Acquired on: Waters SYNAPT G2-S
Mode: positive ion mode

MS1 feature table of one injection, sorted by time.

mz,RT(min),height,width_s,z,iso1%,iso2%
517.168,14.17,7.5e2,4,-,-,-
556.236,14.17,7.5e2,5,-,-,-
801.308,14.17,6.4e2,4,-,-,-
779.089,14.18,7.7e2,6,-,-,-
739.369,14.18,4.6e2,5,-,-,-
320.112,14.21,4.2e2,5,-,-,-
787.069,14.22,7.1e2,7,-,-,-
701.305,14.22,6.9e2,17,-,-,-
746.344,14.23,5.8e2,4,-,-,-
794.066,14.23,5.0e2,2,-,-,-
686.195,14.23,4.6e2,6,-,-,-
797.072,14.23,7.0e2,10,-,-,-
604.269,14.23,5.8e2,3,-,-,-
883.372,14.23,4.4e2,5,-,-,-
595.255,14.24,4.8e2,4,-,-,-
328.316,14.24,4.4e2,4,-,-,-
745.373,14.24,4.2e2,2,-,-,-
776.602,14.24,6.8e2,6,-,-,-
726.369,14.24,5.3e2,3,-,-,-
551.247,14.24,4.6e2,3,-,-,-
589.205,14.24,4.4e2,2,-,-,-
730.272,14.24,8.6e2,7,-,-,-
374.336,14.24,6.7e2,15,-,-,-
701.322,14.24,5.5e2,2,-,-,-
544.163,14.24,5.1e2,7,-,-,-
766.091,14.24,4.4e2,7,-,-,-
719.319,14.24,4.3e2,8,-,-,-
564.262,14.25,8.0e2,15,-,-,-
489.186,14.25,5.0e2,6,-,-,-
324.151,14.25,4.9e2,2,-,-,-
741.297,14.26,5.5e2,8,-,-,-
767.382,14.26,4.4e2,2,-,-,-
635.300,14.26,7.7e2,2,-,-,-
462.192,14.26,6.7e2,2,-,-,-
470.129,14.26,5.7e2,3,-,-,-
668.345,14.26,5.0e2,3,-,-,-
575.232,14.26,4.3e2,2,-,-,-
528.190,14.26,4.2e2,5,-,-,-
550.240,14.27,5.3e2,2,-,-,-
757.273,14.27,5.0e2,4,-,-,-
799.388,14.27,4.3e2,3,-,-,-
675.322,14.27,4.2e2,2,-,-,-
432.173,14.27,7.7e2,11,-,-,-
715.304,14.27,4.8e2,2,-,-,-
785.333,14.27,5.4e2,5,-,-,-
778.594,14.28,7.7e2,4,-,-,-
815.405,14.28,4.6e2,4,-,-,-
906.245,14.28,4.4e2,3,-,-,-
329.101,14.28,7.1e2,13,-,-,-
573.229,14.28,6.7e2,3,-,-,-
286.306,14.29,5.3e2,8,-,-,-
631.266,14.29,4.5e2,4,-,-,-
432.175,14.30,6.3e2,2,-,-,-
635.309,14.30,5.6e2,2,-,-,-
857.425,14.30,5.5e2,3,-,-,-
610.178,14.31,7.0e2,4,-,-,-
493.228,14.31,6.6e2,2,-,-,-
717.362,14.31,4.7e2,4,-,-,-
834.223,14.31,4.6e2,8,-,-,-
834.081,14.31,4.4e2,2,-,-,-
400.137,14.32,5.5e2,12,-,-,-
518.168,14.32,4.6e2,2,-,-,-
715.295,14.32,4.5e2,3,-,-,-
675.312,14.32,7.3e2,3,-,-,-
744.371,14.32,4.8e2,4,-,-,-
486.184,14.32,4.6e2,4,-,-,-
621.277,14.32,4.2e2,4,-,-,-
659.237,14.32,8.5e2,4,-,-,-
753.376,14.32,5.0e2,12,-,-,-
467.229,14.32,4.8e2,5,-,-,-
745.347,14.33,6.4e2,2,-,-,-
816.379,14.33,6.2e2,15,-,-,-
741.295,14.33,4.6e2,1,-,-,-
859.412,14.33,4.3e2,2,-,-,-
816.372,14.33,5.4e2,2,-,-,-
621.286,14.33,5.1e2,3,-,-,-
791.379,14.34,6.1e2,2,-,-,-
715.301,14.34,5.8e2,4,-,-,-
604.276,14.34,5.3e2,5,-,-,-
557.220,14.34,6.4e2,12,-,-,-
785.339,14.34,5.5e2,2,-,-,-
324.145,14.35,4.7e2,11,-,-,-
586.247,14.35,4.6e2,3,-,-,-
648.277,14.35,4.5e2,3,-,-,-
706.350,14.36,4.9e2,2,-,-,-
670.261,14.36,6.3e2,23,-,-,-
595.254,14.36,6.1e2,4,-,-,-
801.308,14.36,5.4e2,9,-,-,-
701.301,14.36,5.4e2,5,-,-,-
852.427,14.36,4.5e2,3,-,-,-
758.319,14.37,7.0e2,2,-,-,-
487.499,14.37,4.8e2,21,-,-,-
374.335,14.37,4.7e2,9,-,-,-
644.262,14.37,4.6e2,11,-,-,-
781.386,14.37,4.4e2,5,-,-,-
452.198,14.37,4.2e2,2,-,-,-
772.344,14.37,8.2e2,3,-,-,-
746.352,14.37,5.9e2,6,-,-,-
750.365,14.37,4.8e2,3,-,-,-
471.173,14.37,4.5e2,10,-,-,-
